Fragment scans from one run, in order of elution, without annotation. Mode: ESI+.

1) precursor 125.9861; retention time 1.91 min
LARGE, > 33 %: 84.959. MEDIUM, 8–33 %: 40.970 43.056 67.952 49.000 46.063. SMALL, ≤ 8 %: 47.050 112.989 108.045 86.965 53.021 114.946 83.032 85.924 96.999 69.071 116.928 56.938 85.095 85.045 56.961 85.023.

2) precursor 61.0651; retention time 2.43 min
LARGE, > 33 %: 43.053 40.493 44.011. MEDIUM, 8–33 %: 49.000 43.016 44.065. SMALL, ≤ 8 %: 43.102 40.423 54.909.

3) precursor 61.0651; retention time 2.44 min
LARGE, > 33 %: 43.055 40.495. MEDIUM, 8–33 %: 41.039. SMALL, ≤ 8 %: 41.072 41.127 44.470 44.065 43.137 43.118 42.844 43.388 55.704 40.776 50.571.

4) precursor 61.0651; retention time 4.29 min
LARGE, > 33 %: 43.055. MEDIUM, 8–33 %: 44.016 43.023 41.036. SMALL, ≤ 8 %: 44.104 43.089 44.888 48.545 43.111.

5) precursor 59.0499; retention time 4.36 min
LARGE, > 33 %: 59.051. MEDIUM, 8–33 %: 41.039. SMALL, ≤ 8 %: 43.020 42.031 41.066 43.052 42.045 47.095.

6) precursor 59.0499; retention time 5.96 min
LARGE, > 33 %: 59.050. MEDIUM, 8–33 %: 41.041. SMALL, ≤ 8 %: 42.032 43.051 43.014 43.026.

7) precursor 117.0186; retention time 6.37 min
LARGE, > 33 %: 59.050. MEDIUM, 8–33 %: 43.055. SMALL, ≤ 8 %: 60.052 94.040 41.039.

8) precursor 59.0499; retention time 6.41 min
LARGE, > 33 %: 59.050. MEDIUM, 8–33 %: 41.039. SMALL, ≤ 8 %: 40.494 43.021 43.055 41.098 42.047.

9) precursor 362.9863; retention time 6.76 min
LARGE, > 33 %: 174.991 232.994 200.970 156.979 114.969. MEDIUM, 8–33 %: 98.977 190.983 216.991 124.949 276.978 157.970 176.984 175.998 128.985. SMALL, ≤ 8 %: 185.009 86.974 56.963 234.011 258.947 142.963 284.925 113.900.

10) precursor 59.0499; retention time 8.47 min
LARGE, > 33 %: 59.049. MEDIUM, 8–33 %: 41.038. SMALL, ≤ 8 %: 42.034 43.049 53.516 43.022 42.014 43.067 41.095 44.008 51.012.

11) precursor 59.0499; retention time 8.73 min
LARGE, > 33 %: 59.050. MEDIUM, 8–33 %: 40.493 41.039. SMALL, ≤ 8 %: 42.034 43.053 43.027 42.067.

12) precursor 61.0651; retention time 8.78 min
LARGE, > 33 %: 43.055 40.495. MEDIUM, 8–33 %: 49.001 40.759. SMALL, ≤ 8 %: 40.630 40.555 40.584 46.649 40.259 47.879.

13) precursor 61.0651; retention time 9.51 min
LARGE, > 33 %: 43.057 40.493 41.038. MEDIUM, 8–33 %: 48.999 44.179 43.119. SMALL, ≤ 8 %: 40.530 49.393 49.035 47.012.

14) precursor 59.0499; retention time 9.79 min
LARGE, > 33 %: 59.049. MEDIUM, 8–33 %: 41.039. SMALL, ≤ 8 %: 40.495 44.011 42.031.

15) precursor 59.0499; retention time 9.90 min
LARGE, > 33 %: 59.050. MEDIUM, 8–33 %: 41.038 40.495. SMALL, ≤ 8 %: 42.034 40.997 43.019 52.045.

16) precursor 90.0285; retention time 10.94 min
LARGE, > 33 %: 49.003. MEDIUM, 8–33 %: 68.995 81.937 54.985 59.054 77.037 45.032. SMALL, ≤ 8 %: 56.968 53.018 40.988 49.987 58.959 49.065 53.031 84.009 68.948 50.989 55.938.

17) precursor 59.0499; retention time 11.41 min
LARGE, > 33 %: 59.050. MEDIUM, 8–33 %: 42.037 41.039. SMALL, ≤ 8 %: 40.492 43.053 56.961 43.017 42.566 40.516 47.687 42.077.

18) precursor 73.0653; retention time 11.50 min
LARGE, > 33 %: 55.056 73.065 53.019. MEDIUM, 8–33 %: 42.035 54.017 45.034 46.507. SMALL, ≤ 8 %: 53.520 56.058 53.066 59.050 49.984 43.056 43.010 43.033 44.406 55.250 56.092.

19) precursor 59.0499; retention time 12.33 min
LARGE, > 33 %: 59.050. MEDIUM, 8–33 %: 40.494. SMALL, ≤ 8 %: 43.056 41.036 42.032 44.013.

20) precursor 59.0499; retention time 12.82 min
LARGE, > 33 %: 59.049. MEDIUM, 8–33 %: 41.039 40.496. SMALL, ≤ 8 %: 43.055 42.038 43.019 41.005.

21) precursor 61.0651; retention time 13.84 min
LARGE, > 33 %: 43.055 40.494. MEDIUM, 8–33 %: 41.036 44.011 42.477. SMALL, ≤ 8 %: 43.197 41.238 40.600 43.176.

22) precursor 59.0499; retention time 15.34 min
LARGE, > 33 %: 59.050. MEDIUM, 8–33 %: 41.041 40.496. SMALL, ≤ 8 %: 41.495 42.047 40.553 41.625 44.020 43.054.

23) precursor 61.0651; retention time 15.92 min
LARGE, > 33 %: 40.496 43.054. MEDIUM, 8–33 %: 49.002 40.544. SMALL, ≤ 8 %: 44.053 56.024 49.366 51.492.

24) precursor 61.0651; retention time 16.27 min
LARGE, > 33 %: 43.055 40.494 44.013. MEDIUM, 8–33 %: 45.020 54.988 44.062 43.881. SMALL, ≤ 8 %: 40.549 43.098 42.537.

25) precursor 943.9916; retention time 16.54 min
LARGE, > 33 %: 943.999. MEDIUM, 8–33 %: 674.858 475.562 829.609 551.337 843.193 268.739 136.054. SMALL, ≤ 8 %: 383.429 281.341 473.157 379.260 574.637 497.671 187.104 136.086 356.773 857.825 665.942 137.053 423.654 815.985.

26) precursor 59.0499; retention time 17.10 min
LARGE, > 33 %: 59.049. MEDIUM, 8–33 %: 40.494 41.040. SMALL, ≤ 8 %: 43.054 42.033 44.013 45.530 41.197.

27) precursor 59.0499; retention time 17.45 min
LARGE, > 33 %: 59.050. MEDIUM, 8–33 %: 40.493. SMALL, ≤ 8 %: 41.037 42.036 43.047.

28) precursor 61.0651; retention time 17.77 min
LARGE, > 33 %: 40.495 43.055. MEDIUM, 8–33 %: 41.039 56.962 43.037 42.042 43.326. SMALL, ≤ 8 %: 40.300 42.653 43.338 41.013.

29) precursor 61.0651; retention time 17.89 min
LARGE, > 33 %: 40.495. MEDIUM, 8–33 %: 43.059. SMALL, ≤ 8 %: 44.054.

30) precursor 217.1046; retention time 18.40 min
LARGE, > 33 %: 217.106. MEDIUM, 8–33 %: 90.056. SMALL, ≤ 8 %: 184.090 202.108 110.026 153.096 157.963 198.991 90.117 85.067 109.063 200.951 116.023 116.058 135.052 133.005 85.088 116.092 43.024 96.960 72.045 109.104.

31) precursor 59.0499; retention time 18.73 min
LARGE, > 33 %: 59.050. MEDIUM, 8–33 %: 41.039. SMALL, ≤ 8 %: 42.035 40.005 44.018 45.020 45.052 41.958 41.994.

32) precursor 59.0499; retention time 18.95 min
LARGE, > 33 %: 59.050. MEDIUM, 8–33 %: 41.040. SMALL, ≤ 8 %: 40.496 42.042 40.992 42.069 43.025.

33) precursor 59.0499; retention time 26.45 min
LARGE, > 33 %: 59.049. MEDIUM, 8–33 %: 41.041. SMALL, ≤ 8 %: 42.490 43.054 43.016 40.492 42.032 57.183 41.081 41.989.

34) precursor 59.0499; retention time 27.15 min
LARGE, > 33 %: 59.050. MEDIUM, 8–33 %: 41.038. SMALL, ≤ 8 %: 40.493 44.015 40.523 45.053 44.052.

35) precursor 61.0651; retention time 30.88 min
LARGE, > 33 %: 43.053 40.494. MEDIUM, 8–33 %: 45.024 42.042 41.038. SMALL, ≤ 8 %: 50.685 43.118 43.095 45.245 51.323 55.664 40.515.

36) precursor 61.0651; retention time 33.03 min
LARGE, > 33 %: 43.054 44.017. MEDIUM, 8–33 %: 43.017. SMALL, ≤ 8 %: 43.398 51.641.

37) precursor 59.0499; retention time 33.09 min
LARGE, > 33 %: 59.050. MEDIUM, 8–33 %: 43.019 41.037. SMALL, ≤ 8 %: 42.031 43.049.

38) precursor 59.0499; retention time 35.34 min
LARGE, > 33 %: 59.050. MEDIUM, 8–33 %: 42.035 43.018 43.054. SMALL, ≤ 8 %: 42.056 42.939 42.095 43.184 42.080 43.390 42.117.

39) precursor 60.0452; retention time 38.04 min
LARGE, > 33 %: 60.045 43.019. MEDIUM, 8–33 %: 43.055. SMALL, ≤ 8 %: 44.020 42.214 43.238 42.034 43.101 43.284 43.128.

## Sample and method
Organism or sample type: Fraxinus excelsior
Acquired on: 6520 Q-TOF LC/MS (Agilent)
Extract: 80% methanol
Health: low susceptibility to ash dieback (tolerant)
Genotype: tree genotype D
Material: leaf
Study: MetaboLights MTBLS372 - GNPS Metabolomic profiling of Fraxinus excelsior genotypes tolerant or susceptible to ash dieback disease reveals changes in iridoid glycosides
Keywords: Fraxinus excelsior
